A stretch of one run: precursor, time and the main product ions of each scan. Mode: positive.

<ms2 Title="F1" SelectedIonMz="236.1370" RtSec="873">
<Mz>120.0847 129.9688 131.0551 131.9510 143.1099 147.9889 148.0798 148.9789 152.1132 159.9841 162.0883 162.0998 166.0855 176.1532 177.0878 177.1601 177.9918 180.1117 190.0844 190.9988 192.0848 192.1758 193.0883 194.0932 195.0899 200.0887 208.1898 211.0659 213.0876 218.0445 218.0872 218.1493 218.1918 218.2077 221.1387 236.1404</Mz>
<h>3.4 0.8 0.8 0.8 0.6 1.6 0.9 1.5 0.7 0.7 0.7 0.7 1.5 2.4 1.0 0.7 2.0 0.7 14.4 0.6 0.7 1.0 1.0 7.6 3.6 1.0 1.0 1.0 1.1 2.4 0.8 1.2 4.4 3.3 1.1 100.0</h>
</ms2>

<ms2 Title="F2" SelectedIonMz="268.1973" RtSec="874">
<Mz>145.0435 155.1277 202.0994 222.1490 222.1646 225.0215 227.0361 227.1760 233.1343 245.0507 250.1256 250.1415 251.1467</Mz>
<h>4.6 4.7 6.7 4.7 4.7 5.7 100.0 23.2 12.5 6.9 7.5 5.0 4.0</h>
</ms2>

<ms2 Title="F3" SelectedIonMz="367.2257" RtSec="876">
<Mz>81.0716 123.1168 143.0947 145.0497 159.0667 184.1349 190.1262 195.0918 201.1155 202.1075 203.1093 215.1160 216.1244 227.1394 228.1258 238.1388 243.1467 245.1542 249.9017 250.1573 258.1729 271.1797 284.1864 284.6890 285.1876 303.1816 313.6950 315.1711 315.6674 322.1777 324.2195 327.2343 341.2386 343.1993 346.1499 349.2092</Mz>
<h>7.6 38.0 29.6 20.3 9.0 13.6 7.7 19.9 6.0 100.0 8.2 10.7 30.7 8.9 8.6 5.0 13.2 17.9 5.0 13.7 36.8 17.4 15.3 7.6 8.1 7.3 5.3 10.0 6.8 9.3 14.9 6.7 5.3 8.1 21.4 6.2</h>
</ms2>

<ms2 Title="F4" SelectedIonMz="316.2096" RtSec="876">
<Mz>123.1158 143.0914 145.0501 146.0521 156.0647 166.1218 171.1125 174.0755 175.0852 202.1088 216.1244 227.0328 228.0330 228.1852 229.0285 243.1485 270.0728 270.1588 284.1867 298.1622 316.2120</Mz>
<h>4.4 3.7 3.8 2.2 7.6 3.9 4.9 8.9 2.8 8.1 48.5 2.0 2.9 4.3 4.3 5.3 4.7 3.0 2.2 36.2 100.0</h>
</ms2>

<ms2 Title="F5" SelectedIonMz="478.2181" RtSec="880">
<Mz>120.0563 123.1158 145.0527 202.1446 304.1651</Mz>
<h>100.0 35.5 10.3 9.1 14.9</h>
</ms2>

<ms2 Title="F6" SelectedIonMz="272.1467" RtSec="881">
<Mz>140.1069 158.1208 227.0304 227.0432 231.0310 254.0990 272.1441</Mz>
<h>100.0 4.8 7.1 4.5 5.1 6.6 13.5</h>
</ms2>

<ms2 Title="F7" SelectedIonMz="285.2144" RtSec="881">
<Mz>70.0672 86.0945 145.0447 172.1374 183.1425 183.1517 188.1685 197.1238 211.1388 211.1552 227.1778 267.1156 268.9996 285.2174</Mz>
<h>10.2 1.1 0.5 2.9 0.9 3.5 11.2 1.5 1.0 1.0 2.3 0.7 3.2 100.0</h>
</ms2>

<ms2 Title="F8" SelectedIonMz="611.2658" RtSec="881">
<Mz>86.0972 235.1082 263.0955 376.1842 498.2048 507.2402</Mz>
<h>13.0 18.7 6.2 100.0 8.5 4.7</h>
</ms2>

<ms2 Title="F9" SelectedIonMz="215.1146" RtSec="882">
<Mz>85.0678 89.0577 107.0506 109.0997 123.1210 127.0102 127.1129 129.0025 138.9706 145.1042 151.1203 151.1488 157.0120 157.0333 159.0317 169.0558 169.1214 179.1043 187.0693 187.0978 197.0323 197.1024 197.1186 197.1434 197.1648 198.1854</Mz>
<h>4.6 4.7 4.1 10.6 4.4 4.4 100.0 6.7 4.7 4.8 4.9 7.3 13.0 43.5 5.0 5.1 9.6 5.3 8.1 12.1 5.5 9.7 17.2 20.1 4.2 5.6</h>
</ms2>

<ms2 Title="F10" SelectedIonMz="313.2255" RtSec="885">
<Mz>91.0532 123.1222 143.0953 145.0497 149.0242 151.1125 156.0993 184.1361 196.0944 196.1349 202.0983 202.1124 202.1254 203.1071 206.1670 210.2196 215.1479 216.1218 219.1782 225.0993 245.1405 245.1600 250.1605 257.2412 269.1923 272.0912 277.1443 281.0586 284.1847 284.1994 285.2798 295.1002 295.1263 298.1931 303.2035 313.2270</Mz>
<h>4.8 10.7 5.6 8.4 14.2 2.9 2.9 5.8 3.3 4.3 3.3 6.1 3.3 3.9 28.3 2.8 4.5 18.2 3.4 22.1 3.6 10.9 7.3 3.7 2.5 5.1 5.2 2.6 6.5 5.9 5.2 4.0 9.3 2.7 12.1 100.0</h>
</ms2>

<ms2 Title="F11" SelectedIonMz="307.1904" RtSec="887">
<Mz>120.0811 191.1245 202.1082 241.1689 261.1576 307.1902</Mz>
<h>4.6 6.2 7.5 15.2 100.0 19.7</h>
</ms2>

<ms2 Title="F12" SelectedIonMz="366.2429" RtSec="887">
<Mz>81.0708 123.1193 143.0961 184.1387 185.1280 190.1293 196.1674 197.1757 202.1064 203.1122 214.1823 215.1321 216.1169 223.8203 227.1433 228.1219 242.8383 243.1627 245.1584 250.1512 261.1624 284.1961 284.6859 285.1860 302.1922 302.2161 313.2191 348.1503 348.1885 348.2530 357.2063</Mz>
<h>31.7 18.6 68.1 36.4 22.8 23.1 32.8 16.5 100.0 4.8 19.6 14.7 29.5 25.0 25.2 15.2 26.1 15.7 57.7 31.8 40.6 22.6 33.9 50.9 34.9 11.6 11.9 46.9 50.0 12.5 12.7</h>
</ms2>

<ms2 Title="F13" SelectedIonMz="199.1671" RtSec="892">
<Mz>69.0724 83.0885 111.0427 111.1147 153.1039 157.0605 171.0726 181.1156 199.1675</Mz>
<h>22.1 5.1 4.4 100.0 20.8 7.0 11.0 7.6 57.4</h>
</ms2>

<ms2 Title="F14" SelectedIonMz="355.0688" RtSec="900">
<Mz>73.0472 123.1192 162.0797 202.1049 267.0027 268.9794 268.9898 281.0633 284.1928 295.1819 302.2037 355.0691</Mz>
<h>7.2 2.8 2.7 8.1 49.2 4.2 2.3 14.5 3.6 2.5 9.9 100.0</h>
</ms2>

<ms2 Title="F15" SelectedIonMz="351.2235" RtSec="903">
<Mz>123.1160 136.0737 145.0478 179.1144 188.1702 202.1069 232.1570 245.1602 249.1526 249.1682 285.1842 333.1927 351.2208</Mz>
<h>13.5 14.1 5.8 3.2 34.9 34.5 7.4 11.4 11.5 11.5 28.7 13.3 100.0</h>
</ms2>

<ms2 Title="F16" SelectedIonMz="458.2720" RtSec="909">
<Mz>123.1151 184.0893 202.1109 202.1426 216.1258 216.1497 228.1209 244.1535 258.1767 272.1170 284.1825 396.2097 440.2603 458.2762</Mz>
<h>2.1 1.5 24.2 1.2 9.6 1.2 1.9 11.0 2.5 5.5 2.3 2.2 1.7 100.0</h>
</ms2>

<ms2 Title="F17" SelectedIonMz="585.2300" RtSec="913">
<Mz>149.1012 165.0888 195.0861 213.0529 213.0662 238.1232 240.1079 240.1370 241.0875 280.1394 295.1448 296.1283 296.1514 298.1568 309.1581 314.1402 320.1501 324.1308 327.1859 338.1535 355.1711 355.1986 385.2305 395.1483 413.1477 470.1676 470.2069 510.1841 510.1998 510.2180 528.2374 567.2007 567.2444 585.2335</Mz>
<h>4.8 4.8 3.0 6.8 4.3 12.3 25.4 2.2 3.9 4.8 2.8 2.4 3.1 9.5 2.5 8.2 2.5 5.1 12.6 11.8 50.2 4.4 3.5 8.5 35.6 38.5 2.7 5.9 14.0 6.8 5.7 3.4 4.2 100.0</h>
</ms2>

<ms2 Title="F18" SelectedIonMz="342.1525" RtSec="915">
<Mz>96.0460 123.1117 143.0952 145.0466 152.1072 156.0832 168.1386 168.1464 184.1295 193.1390 202.1069 228.1225 250.1636 254.1117 284.1833 286.1834 306.1794 307.1739 324.1281 324.2261 329.2193</Mz>
<h>4.7 6.7 8.4 5.0 100.0 4.7 6.7 8.9 5.1 4.8 19.4 19.4 4.3 4.9 9.2 4.6 7.2 4.8 10.5 6.2 5.0</h>
</ms2>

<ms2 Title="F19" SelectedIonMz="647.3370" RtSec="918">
<Mz>123.1149 159.0656 166.1009 202.1082 216.1249 386.2049 386.2255 393.1805 433.2175 459.2303 600.3435 647.3344</Mz>
<h>1.9 1.2 1.1 2.9 25.2 2.0 1.4 2.3 28.3 2.4 2.6 100.0</h>
</ms2>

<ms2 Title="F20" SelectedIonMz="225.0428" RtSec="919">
<Mz>105.0355 123.0049 138.9691 146.0731 151.0362 155.0676 161.1051 165.0906 167.0597 179.0288 179.0633 182.9680 183.0907 183.9648 183.9936 184.0450 195.1914 197.0463 197.0696 197.0982 207.0277 207.1449 207.1820 207.2095 209.0318</Mz>
<h>9.7 33.7 5.7 31.0 15.3 5.0 4.1 6.9 4.2 9.0 38.0 5.5 14.6 15.8 5.5 11.0 4.5 7.0 23.7 6.8 14.0 76.6 7.0 4.7 100.0</h>
</ms2>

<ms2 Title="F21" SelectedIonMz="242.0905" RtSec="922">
<Mz>161.1327 179.1434 182.0615 189.1291 207.1380 225.1487 242.0919</Mz>
<h>8.3 7.8 4.3 5.0 8.6 100.0 47.6</h>
</ms2>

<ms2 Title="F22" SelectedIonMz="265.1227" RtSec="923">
<Mz>69.0744 75.0293 103.0222 105.0345 115.0591 117.0705 131.0502 135.0699 145.0709 145.1037 149.0270 155.0902 159.1155 173.0945 175.1127 177.0927 177.1197 179.0439 179.0574 185.1320 191.1191 205.0674 205.0781 207.1548 209.1211 217.1380 219.0890 219.1572 219.1949 221.1009 223.9336 245.1682 245.1810 247.1123 247.1855 248.1240</Mz>
<h>8.7 5.3 4.4 25.0 10.3 11.8 11.5 5.1 9.4 11.0 10.1 7.6 12.1 12.6 54.1 4.6 4.6 8.7 17.5 4.7 8.4 39.3 5.0 5.0 11.3 100.0 9.0 66.3 7.7 6.5 5.2 5.5 15.7 45.8 34.2 12.3</h>
</ms2>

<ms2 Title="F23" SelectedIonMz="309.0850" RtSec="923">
<Mz>165.0862 183.1130 221.1561 263.0822 273.1808 281.1012 284.1871 291.0811 291.1985 309.0834</Mz>
<h>8.0 5.8 9.8 84.7 7.1 8.9 4.2 100.0 14.0 82.9</h>
</ms2>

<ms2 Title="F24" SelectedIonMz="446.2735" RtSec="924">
<Mz>136.0610 147.0625 149.0418 207.0208 324.9914 325.9892 341.0143 342.0022 342.0227 428.0532 430.0779 430.1152 446.2741</Mz>
<h>10.5 1.6 1.4 1.1 2.0 3.9 7.3 1.6 24.3 1.5 6.5 4.2 100.0</h>
</ms2>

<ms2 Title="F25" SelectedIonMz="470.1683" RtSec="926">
<Mz>149.0978 165.0874 212.1107 213.0522 213.0606 215.1262 223.0829 240.1108 259.1553 303.1778 347.1990 347.2122 435.2654 470.1699</Mz>
<h>11.5 4.3 9.8 6.4 9.1 49.2 7.5 100.0 9.5 12.0 4.4 4.4 31.5 86.3</h>
</ms2>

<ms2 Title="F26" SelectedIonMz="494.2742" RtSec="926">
<Mz>293.1265 366.1740 378.1821 423.2398 494.2777</Mz>
<h>5.5 4.1 43.1 100.0 22.2</h>
</ms2>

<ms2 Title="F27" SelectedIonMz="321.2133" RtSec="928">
<Mz>72.0833 120.0829 123.1172 143.0937 145.0507 167.0325 174.1479 184.1323 202.1080 216.1202 216.1299 218.8706 219.1503 222.1503 227.1387 233.1009 233.1181 234.1609 234.1751 237.1040 245.1465 247.1421 249.1607 263.0679 275.1195 284.1918 284.6999 285.1929 291.2046 293.0143 303.1776 303.1902 303.2092 303.2330 304.9983 321.2167</Mz>
<h>5.0 19.3 17.1 15.2 7.9 3.5 49.0 4.6 32.0 4.0 5.0 10.7 21.0 21.5 6.8 3.1 3.1 3.4 8.3 4.2 4.2 14.0 4.3 4.4 6.7 9.5 3.4 5.7 3.5 4.6 5.9 5.1 16.1 3.9 3.5 100.0</h>
</ms2>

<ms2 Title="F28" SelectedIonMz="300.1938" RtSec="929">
<Mz>56.0524 85.0639 105.0330 123.1205 143.0941 145.0483 157.1005 168.0967 175.1116 179.0503 184.1380 189.1218 193.1393 200.1625 201.1610 201.1712 202.1067 207.0809 216.1204 228.1206 228.8226 231.1308 234.1844 245.1477 246.1309 249.1304 258.2559 265.1419 265.1630 282.0490 282.0641 282.1796 283.0493 284.0504 289.0872 300.1964</Mz>
<h>7.9 8.5 6.7 22.6 29.3 9.5 9.9 10.2 10.4 22.0 10.7 24.4 36.7 18.6 15.9 20.5 29.5 32.9 26.1 9.9 21.7 8.0 10.1 20.6 13.0 74.3 12.7 9.6 17.1 13.9 17.7 13.3 25.5 100.0 13.4 42.8</h>
</ms2>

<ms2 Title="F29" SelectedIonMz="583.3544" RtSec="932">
<Mz>123.1174 168.1402 216.1241 242.1346 298.1970 329.2154 369.2401 395.2636 451.3176 583.3621</Mz>
<h>1.4 1.1 15.5 1.3 1.4 1.3 26.6 1.3 1.3 100.0</h>
</ms2>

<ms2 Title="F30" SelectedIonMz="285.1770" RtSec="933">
<Mz>138.0921 155.1166 174.1478 183.1121 211.1069 229.1174 239.0711 267.1559 267.1989 285.1810</Mz>
<h>4.3 5.4 9.3 100.0 18.0 6.6 4.9 5.6 4.8 47.2</h>
</ms2>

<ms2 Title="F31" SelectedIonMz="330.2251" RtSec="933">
<Mz>74.0588 82.0724 123.1210 156.1376 198.1575 276.2062 295.1871 295.2222 312.2281 312.2449 312.2671 330.2226</Mz>
<h>6.8 3.6 2.9 4.9 13.9 2.2 20.3 13.5 7.0 11.6 13.9 100.0</h>
</ms2>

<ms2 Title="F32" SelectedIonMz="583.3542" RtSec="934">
<Mz>123.1157 159.0630 176.0857 202.1060 216.1244 242.1445 369.2398 369.2699 395.2443 395.2639 451.3122 451.3219 451.3387 581.5236 583.3608</Mz>
<h>1.7 2.2 0.8 4.1 13.8 1.2 17.7 1.8 0.8 0.8 0.8 1.6 1.2 4.1 100.0</h>
</ms2>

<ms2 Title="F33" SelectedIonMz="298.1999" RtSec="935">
<Mz>132.0676 167.1442 184.1367 195.1321 202.0996 266.0265 280.1891 280.2109 282.0526 298.2036</Mz>
<h>2.9 45.6 2.9 2.6 5.4 5.1 8.4 6.3 64.5 100.0</h>
</ms2>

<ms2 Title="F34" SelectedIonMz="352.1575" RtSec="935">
<Mz>99.0465 115.0422 123.1175 143.0961 159.0645 202.1108 203.1074 245.1528 246.1441 284.1940 303.1119 311.0904 316.2164 334.2314</Mz>
<h>5.0 6.5 13.2 6.7 100.0 28.9 7.6 6.5 7.1 6.8 15.2 5.1 4.0 7.0</h>
</ms2>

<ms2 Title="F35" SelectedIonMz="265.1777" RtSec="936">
<Mz>69.0721 75.0279 91.0554 103.0207 105.0325 117.0678 119.0875 129.0349 131.0499 145.0681 145.1010 149.0217 155.0808 159.0770 173.0118 175.1130 177.0935 177.1281 179.0499 181.0720 189.0925 201.0704 201.1250 205.0693 213.1520 217.1406 219.0867 219.1580 223.1345 229.1212 233.1011 245.1735 247.1207 247.1850 247.1978 265.1771</Mz>
<h>1.9 2.8 3.6 2.0 7.1 3.6 1.9 2.5 2.1 5.5 3.6 4.9 2.2 2.1 4.7 14.3 2.3 2.7 8.8 2.5 6.6 2.0 3.6 16.2 2.4 45.9 3.3 37.2 2.3 10.3 2.8 14.5 30.1 8.3 3.1 100.0</h>
</ms2>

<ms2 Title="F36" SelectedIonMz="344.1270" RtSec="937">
<Mz>93.0693 114.0642 114.0757 121.1048 123.1156 134.0768 145.0483 145.0560 149.0978 151.1126 156.1036 165.0886 165.1008 177.0491 185.1450 202.1078 204.1196 213.0604 234.1461 240.0485 245.1565 252.1554 280.1575 285.1743 290.1783 291.1954 298.1363 302.2102 303.1168 308.2363 324.2103 326.1515 326.2019 327.0778 327.1913 344.1305</Mz>
<h>1.8 5.7 3.0 4.1 4.0 2.6 2.7 3.3 7.6 1.4 2.3 3.2 1.9 3.5 2.0 12.8 2.1 17.3 1.7 1.7 5.2 1.2 1.2 2.5 6.9 2.5 1.3 2.9 1.3 2.0 1.3 3.3 4.7 1.7 2.0 100.0</h>
</ms2>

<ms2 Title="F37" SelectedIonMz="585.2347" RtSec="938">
<Mz>121.1039 149.0955 213.0489 213.0684 214.1334 223.0829 238.1131 240.1042 240.1157 280.1399 298.1367 324.1425 327.1865 337.1366 338.1512 355.1769 360.0884 413.1445 444.1828 444.2036 470.1534 470.1754 510.2024 585.2394</Mz>
<h>4.6 6.4 9.3 4.4 6.8 5.0 11.3 14.4 9.9 17.8 4.1 13.0 10.7 5.3 7.1 35.8 5.8 6.3 38.6 7.1 6.6 19.8 100.0 36.5</h>
</ms2>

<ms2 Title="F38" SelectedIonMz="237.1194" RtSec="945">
<Mz>57.0730 117.0719 123.0015 123.0555 125.0582 149.0233 149.0725 154.9625 163.0338 165.8996 173.1039 175.1420 183.9088 191.1185 193.0762 195.1112 201.1615 217.1440 219.0831 219.1146 219.1566</Mz>
<h>9.1 5.0 6.9 6.9 4.1 21.9 7.4 4.9 4.1 10.1 4.9 4.9 4.4 95.9 4.2 4.5 11.5 63.0 19.4 5.8 100.0</h>
</ms2>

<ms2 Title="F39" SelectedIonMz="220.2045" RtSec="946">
<Mz>136.1123 150.1243 161.9647 177.1351 185.1344 202.1155 204.1455 205.1592 220.2028</Mz>
<h>2.2 1.8 1.6 1.7 3.2 1.4 2.4 33.4 100.0</h>
</ms2>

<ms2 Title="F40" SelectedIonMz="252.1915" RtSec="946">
<Mz>130.0778 139.0459 140.0384 160.9831 196.0554 196.1325 211.0584 234.0230 234.0533 234.0997 234.1371 234.2065 243.1922</Mz>
<h>17.1 5.9 7.9 4.2 9.3 4.7 11.2 20.3 7.6 5.1 100.0 7.6 49.0</h>
</ms2>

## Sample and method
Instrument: TripleTOF 5600
Study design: Aspergillus sydowii was grown at optimal (1 M) and saturated (5.13 M) NaCl to study the metabolome under hypersaline stress. Culture supernatants were compared with their matching salt media controls without the fungus.
Sample: material: culture medium; method: TripleTOF 5600+ positive, Phenyl-Hexyl nanoLC; run type: medium control; treatment: 1 M NaCl (optimal)
Data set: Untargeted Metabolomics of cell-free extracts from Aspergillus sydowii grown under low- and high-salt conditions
